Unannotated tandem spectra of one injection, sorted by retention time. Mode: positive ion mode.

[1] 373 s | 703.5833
184.0168=4%, 184.0761=100%, 185.0819=10%, 304.8988=4%, 306.9334=4%,
643.9230=5%, 644.0021=46%, 644.3151=5%, 645.0145=9%, 645.9965=4%

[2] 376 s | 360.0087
126.0701=73%, 127.0678=20%, 138.0954=22%, 139.0374=21%, 139.0752=100%,
258.8485=22%, 270.0666=24%, 278.2254=25%, 292.2949=33%, 334.2967=23%,
358.3636=37%

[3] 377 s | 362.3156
114.0612=3%, 126.0697=13%, 127.0659=5%, 138.0678=12%, 139.0633=12%,
140.0760=3%, 149.0855=3%, 151.8602=3%, 152.0796=7%, 180.1109=4%,
194.1797=3%, 279.2881=3%, 292.3005=8%, 293.3018=3%, 334.3209=6%,
339.2302=3%, 362.3144=100%

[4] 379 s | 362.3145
121.1069=11%, 124.0520=8%, 126.0702=8%, 138.0715=7%, 139.0783=15%,
207.0547=5%, 292.3008=7%, 362.3135=100%

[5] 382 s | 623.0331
125.9896=4%, 184.0741=4%, 204.9756=5%, 245.9343=4%, 247.9323=5%,
269.9388=5%, 274.9289=4%, 287.9457=9%, 289.9451=5%, 291.9374=6%,
292.9275=7%, 329.9575=4%, 331.9532=17%, 333.9479=4%, 349.9559=4%,
351.9631=8%, 352.9476=4%, 353.9558=4%, 373.9495=5%, 373.9794=4%,
393.9698=26%, 395.9615=8%, 411.9747=4%, 413.9695=19%, 415.9132=4%,
415.9669=15%, 455.9845=27%, 457.9779=9%, 475.9932=23%, 477.9884=36%,
478.9847=8%, 540.0048=100%, 541.0090=18%, 557.9333=4%, 558.0170=48%,
623.0311=98%

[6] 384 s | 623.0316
248.9807=4%, 269.9342=5%, 274.9253=4%, 287.9490=5%, 289.9458=6%,
290.9231=4%, 291.9390=6%, 292.9236=4%, 309.9520=5%, 331.9513=14%,
332.9577=3%, 333.9467=7%, 351.9589=8%, 352.9426=4%, 353.9377=4%,
353.9566=4%, 354.9387=3%, 373.9594=11%, 393.9689=17%, 395.9616=4%,
413.9689=15%, 415.9653=15%, 455.9865=21%, 456.9922=3%, 457.9823=7%,
475.9897=18%, 476.9965=4%, 477.9865=27%, 478.9823=4%, 539.9169=8%,
540.0063=100%, 541.0081=11%, 557.9393=4%, 558.0156=27%, 559.0076=4%,
623.0330=93%

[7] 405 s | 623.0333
184.0664=4%, 247.9306=4%, 265.0099=4%, 269.9350=6%, 274.9301=4%,
283.0172=5%, 287.9534=9%, 289.9488=7%, 290.9269=6%, 291.9330=4%,
329.9482=5%, 331.9562=18%, 333.9536=5%, 349.9618=7%, 351.9536=7%,
353.9544=10%, 371.9714=6%, 373.9647=6%, 393.9715=31%, 395.9695=7%,
413.9726=17%, 415.9723=19%, 455.9833=27%, 457.9852=9%, 475.9975=20%,
477.9084=3%, 477.9899=34%, 478.9908=6%, 494.0019=4%, 540.0065=100%,
541.0055=11%, 557.9498=4%, 558.0203=36%, 559.0208=4%, 602.0320=4%,
623.0322=83%

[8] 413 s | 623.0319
165.0953=7%, 247.9339=7%, 269.9362=5%, 274.9385=4%, 287.9465=7%,
289.9352=6%, 291.9307=5%, 292.9237=4%, 309.9536=5%, 311.9510=9%,
327.9684=5%, 331.9484=12%, 333.9504=5%, 351.9587=9%, 353.9305=6%,
353.9575=6%, 371.9684=4%, 373.9625=5%, 391.9753=7%, 393.9685=26%,
394.9679=7%, 395.9785=4%, 413.9842=16%, 415.9732=16%, 416.9479=5%,
455.9828=19%, 457.9879=7%, 475.9952=24%, 477.9893=34%, 478.9541=5%,
478.9815=7%, 540.0066=100%, 541.0082=16%, 558.0204=37%, 559.0236=5%,
623.0330=97%

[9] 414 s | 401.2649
119.0903=7%, 137.1399=9%, 159.9809=6%, 184.0767=33%, 215.1864=7%,
253.9918=6%, 254.9246=6%, 399.1833=8%, 399.3036=100%, 401.2610=12%

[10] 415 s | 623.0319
125.9935=5%, 204.9779=5%, 247.9314=6%, 269.9403=4%, 270.9769=5%,
274.9294=4%, 287.9502=8%, 289.9438=6%, 290.9266=8%, 291.9366=5%,
311.9353=6%, 329.9623=5%, 331.9550=11%, 333.9539=4%, 351.9594=14%,
352.9469=6%, 353.9608=4%, 371.9661=4%, 393.9702=25%, 395.9696=6%,
413.9760=16%, 415.9643=10%, 416.9567=4%, 455.9502=8%, 455.9879=23%,
457.9761=8%, 475.9946=31%, 476.9924=5%, 477.9888=44%, 478.9863=6%,
539.8860=5%, 540.0057=95%, 541.0090=14%, 558.0179=49%, 559.0247=6%,
623.0313=100%

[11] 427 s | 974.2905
184.0724=5%, 211.1459=3%, 226.9579=3%, 353.2646=100%, 354.2227=3%,
354.2635=19%, 619.1237=5%, 643.9304=5%, 644.0084=29%, 645.0111=6%,
911.5815=3%

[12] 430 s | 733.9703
144.0602=7%, 184.0751=100%, 185.0761=7%, 187.0835=4%, 204.0591=8%,
204.0847=10%, 264.2659=11%, 274.0935=8%, 353.2688=4%, 366.1375=3%,
373.2003=5%, 427.4984=4%, 612.6065=4%, 630.6287=4%, 631.6153=4%

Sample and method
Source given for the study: animalia
MS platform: maXis
Preparation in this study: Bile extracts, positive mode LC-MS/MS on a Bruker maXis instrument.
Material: bile
Method: positive mode LC-MS/MS, maXis
Dataset: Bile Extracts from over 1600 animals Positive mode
